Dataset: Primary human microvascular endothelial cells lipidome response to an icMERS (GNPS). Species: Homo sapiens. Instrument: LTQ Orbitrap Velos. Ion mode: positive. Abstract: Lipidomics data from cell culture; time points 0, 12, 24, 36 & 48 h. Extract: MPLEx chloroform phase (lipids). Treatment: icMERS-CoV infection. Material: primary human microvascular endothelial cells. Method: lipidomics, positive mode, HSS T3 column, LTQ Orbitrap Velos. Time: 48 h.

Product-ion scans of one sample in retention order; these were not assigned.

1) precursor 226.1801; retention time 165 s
(95.0852,0.181)
(97.1009,0.139)
(107.0854,0.154)
(111.0803,0.092)
(121.1011,0.163)
(124.1120,0.095)
(163.1481,0.647)
(173.1325,0.139)
(180.1747,1.000)
(181.1587,0.288)
(198.1853,0.290)
(208.1696,0.619)
(209.1536,0.096)
(226.1803,0.862)

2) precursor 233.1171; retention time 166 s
(121.0283,0.030)
(149.0598,0.793)
(177.0911,0.017)
(205.1224,1.000)
(233.1174,0.456)

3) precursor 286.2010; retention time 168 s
(168.1288,0.055)
(198.0754,0.017)
(212.1280,0.015)
(222.1500,0.038)
(226.2528,0.019)
(229.1716,0.018)
(230.0797,0.056)
(239.2270,0.025)
(240.1943,0.243)
(250.1589,0.022)
(251.2191,0.019)
(268.1586,0.397)
(269.1611,1.000)
(269.7867,0.032)

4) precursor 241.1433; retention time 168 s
(97.1009,0.107)
(125.0597,0.111)
(135.1167,0.078)
(139.0754,0.170)
(149.1325,0.139)
(151.1479,0.104)
(153.0547,0.133)
(165.0909,0.158)
(167.0704,0.149)
(177.1275,0.505)
(195.1379,0.217)
(205.1224,0.928)
(223.1329,1.000)
(241.1431,0.337)

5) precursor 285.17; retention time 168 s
(107.0853,0.141)
(121.1011,0.124)
(137.0598,0.286)
(151.0754,0.325)
(151.1481,0.305)
(165.0910,0.284)
(175.1484,0.132)
(183.0652,0.248)
(197.0809,0.234)
(211.1693,0.188)
(221.1536,0.230)
(239.1643,1.000)
(267.1590,0.506)
(285.1692,0.540)

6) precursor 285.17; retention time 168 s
(151.1920,0.037)
(155.1321,0.025)
(179.1945,0.025)
(183.1491,0.058)
(197.0762,0.054)
(211.1488,0.034)
(221.1524,0.122)
(223.1910,0.024)
(225.1244,0.030)
(229.1280,0.176)
(239.1817,0.717)
(249.2305,0.067)
(267.1711,1.000)
(268.1716,0.069)

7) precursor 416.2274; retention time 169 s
(123.1215,0.100)
(176.1312,0.025)
(202.0830,0.814)
(216.1179,1.000)
(228.2597,0.031)
(241.0906,0.032)
(284.1432,0.089)
(298.1338,0.061)
(359.2181,0.032)
(360.3309,0.022)
(371.1940,0.027)
(397.3695,0.034)
(398.2643,0.067)
(399.1882,0.101)

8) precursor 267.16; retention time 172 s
(165.1454,0.053)
(183.1168,0.056)
(193.2277,0.051)
(197.0986,0.051)
(203.1587,0.046)
(205.2464,0.079)
(207.1246,0.206)
(209.1901,0.044)
(211.1050,0.078)
(221.1749,0.364)
(225.2609,0.054)
(231.1665,0.118)
(239.2276,0.053)
(249.1873,1.000)

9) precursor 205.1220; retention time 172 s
(121.0283,0.026)
(135.0804,0.008)
(135.1168,0.008)
(149.0597,0.364)
(149.1329,0.011)
(159.1168,0.017)
(163.1118,0.009)
(163.1482,0.009)
(177.0546,0.024)
(177.0910,0.033)
(177.1272,0.025)
(187.1114,0.009)
(187.1476,0.008)
(205.1223,1.000)

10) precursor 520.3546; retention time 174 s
(391.8152,0.017)
(413.7762,0.012)
(419.2340,0.152)
(464.2059,0.018)
(475.2459,1.000)
(475.9842,0.022)
(485.3704,0.011)
(502.3358,0.045)
(503.3267,0.214)

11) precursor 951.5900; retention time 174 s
(251.0640,0.108)
(252.0840,0.063)
(307.1260,0.147)
(308.1283,0.099)
(309.1200,0.035)
(363.2018,0.532)
(364.2051,0.524)
(365.1854,0.193)
(419.2410,0.406)
(420.2704,0.534)
(421.2449,0.222)
(475.3659,0.642)
(476.3482,1.000)
(477.2943,0.506)

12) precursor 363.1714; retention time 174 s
(251.0467,0.994)
(252.0502,1.000)
(307.1094,0.451)
(308.1127,0.844)
(363.1711,0.060)

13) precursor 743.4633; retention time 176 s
(133.0854,0.047)
(202.1110,0.040)
(222.0771,0.031)
(223.0228,0.034)
(307.1096,0.121)
(361.1599,0.057)
(363.1719,1.000)
(386.9504,0.030)
(417.2184,0.172)
(419.2346,0.299)
(435.2315,0.040)
(473.2819,0.084)
(575.2363,0.068)
(615.3045,0.031)

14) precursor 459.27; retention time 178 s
(347.1408,0.125)
(403.2037,1.000)
(459.2661,0.276)

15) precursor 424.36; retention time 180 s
(111.1167,0.034)
(133.0861,1.000)
(151.0963,0.097)
(151.1516,0.031)
(169.1960,0.031)
(177.1125,0.213)
(178.0871,0.052)
(195.1228,0.067)
(222.0771,0.087)
(239.1032,0.166)
(239.1491,0.424)
(257.2484,0.092)
(323.1603,0.056)
(407.3377,0.317)

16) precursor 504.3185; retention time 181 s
(97.0644,0.103)
(99.0437,0.118)
(111.0804,0.049)
(113.0592,0.073)
(115.0751,0.043)
(123.0806,0.047)
(133.0859,0.063)
(251.0467,1.000)
(252.0502,0.545)
(375.1705,0.090)
(377.1878,0.238)
(378.1914,0.352)
(403.2040,0.275)
(459.2654,0.141)

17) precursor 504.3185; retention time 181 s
(251.0443,0.077)
(252.0220,0.067)
(374.3582,0.034)
(377.2198,0.278)
(378.2012,0.589)
(441.3731,0.020)
(448.3452,0.033)
(451.3437,0.021)
(459.2195,0.252)
(469.2843,0.104)
(486.3125,0.165)
(487.3130,1.000)
(487.9936,0.028)
(495.8848,0.046)

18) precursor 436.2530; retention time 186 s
(97.1331,0.278)
(99.0529,0.429)
(113.1213,0.390)
(123.0732,0.234)
(133.0482,0.238)
(157.0403,0.387)
(239.2306,0.540)
(380.2033,0.839)
(391.3624,0.693)
(401.2502,0.266)
(418.2914,1.000)
(419.2502,0.855)
(427.2000,0.415)
(428.0010,0.420)

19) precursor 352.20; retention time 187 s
(113.0472,0.123)
(115.1451,0.063)
(123.1088,0.062)
(131.0542,0.064)
(139.0520,0.055)
(179.2004,0.044)
(204.2544,0.045)
(222.1978,0.141)
(289.2156,0.156)
(306.3184,0.057)
(317.2046,0.094)
(324.1476,0.055)
(334.2832,1.000)
(335.2367,0.211)

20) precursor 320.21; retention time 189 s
(97.0769,0.247)
(99.0821,0.205)
(101.0861,0.156)
(113.1017,0.228)
(115.0939,0.265)
(139.0484,0.131)
(151.0116,0.127)
(157.1620,0.171)
(173.0687,0.171)
(185.1270,0.156)
(253.1538,0.144)
(285.1828,0.269)
(302.2570,0.507)
(303.1865,1.000)

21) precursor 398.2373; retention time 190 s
(97.0983,0.080)
(99.1070,0.093)
(123.0732,0.096)
(160.1153,0.112)
(212.1435,0.052)
(295.2568,0.168)
(329.1898,0.233)
(335.2219,0.054)
(353.2588,0.186)
(363.1961,0.683)
(379.3019,0.051)
(380.2709,1.000)
(381.2356,0.711)
(390.3701,0.118)

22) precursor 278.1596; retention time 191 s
(97.1262,0.072)
(99.0987,0.158)
(115.0921,0.281)
(125.0699,0.156)
(143.1208,0.227)
(165.1512,0.132)
(169.1685,0.120)
(187.2106,0.140)
(204.0797,0.478)
(215.2262,0.292)
(218.2164,0.082)
(243.0999,0.790)
(260.2047,1.000)
(261.2270,0.286)

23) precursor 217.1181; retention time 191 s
(94.0650,0.072)
(96.0803,0.084)
(98.0598,0.815)
(111.0676,0.167)
(123.0802,0.182)
(138.0914,1.000)
(154.1226,0.128)
(155.0698,0.083)
(156.1017,0.106)
(172.0968,0.604)
(175.1118,0.153)
(189.0908,0.081)
(200.0997,0.067)
(217.1211,0.943)

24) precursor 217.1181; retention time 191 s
(83.0766,0.383)
(98.0975,1.000)
(111.1358,0.078)
(113.1112,0.462)
(125.1173,0.071)
(138.0925,0.653)
(153.0998,0.079)
(155.1003,0.286)
(156.0725,0.608)
(170.1975,0.064)
(172.1124,0.338)
(187.0985,0.472)
(199.1468,0.122)
(200.1010,0.107)

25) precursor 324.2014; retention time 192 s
(99.0799,0.092)
(169.2164,0.081)
(180.1385,0.065)
(240.1899,0.136)
(264.3185,0.074)
(266.2110,0.097)
(278.2750,0.137)
(279.3100,0.187)
(288.2894,0.136)
(289.1540,0.368)
(296.2264,0.079)
(306.1693,1.000)
(307.1958,0.525)
(316.1616,0.461)

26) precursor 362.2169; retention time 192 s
(97.1008,0.146)
(99.0417,0.243)
(101.0640,0.072)
(111.0586,0.104)
(113.0368,0.179)
(115.0821,0.086)
(123.1407,0.089)
(157.0814,0.153)
(199.2344,0.073)
(221.2037,0.103)
(307.0856,0.575)
(327.0775,0.141)
(345.1711,1.000)
(354.0834,0.087)

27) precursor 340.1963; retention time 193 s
(133.1402,0.063)
(177.1726,0.114)
(199.1220,0.145)
(221.1994,0.136)
(243.1261,0.148)
(294.3072,0.086)
(295.2086,0.062)
(296.3139,0.066)
(304.1708,0.082)
(308.3093,0.070)
(312.0884,0.062)
(322.2354,1.000)
(323.1551,0.192)
(332.2140,0.061)

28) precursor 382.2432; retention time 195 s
(97.0564,0.051)
(123.0810,0.065)
(242.2533,0.033)
(263.0649,0.043)
(308.2482,0.027)
(322.2634,0.039)
(327.1283,0.102)
(336.2265,0.050)
(337.2141,0.043)
(346.3214,0.102)
(347.2946,0.041)
(350.2591,0.058)
(364.2533,1.000)
(365.2823,0.178)

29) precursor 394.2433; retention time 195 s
(99.0624,0.086)
(111.0675,0.058)
(113.1372,0.061)
(157.1439,0.054)
(209.1317,0.079)
(318.1803,0.077)
(334.3040,0.062)
(348.2841,0.066)
(358.2674,0.075)
(359.2250,0.081)
(375.3171,0.155)
(376.3216,1.000)
(377.2450,0.454)
(385.4539,0.053)

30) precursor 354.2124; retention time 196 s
(103.1164,0.043)
(123.1349,0.045)
(214.1772,0.038)
(294.3137,0.090)
(296.1672,0.065)
(298.2742,0.037)
(301.3186,0.031)
(308.3857,0.075)
(309.3011,0.060)
(318.3213,0.095)
(319.2025,0.059)
(322.2960,0.124)
(336.2374,1.000)
(337.3372,0.125)
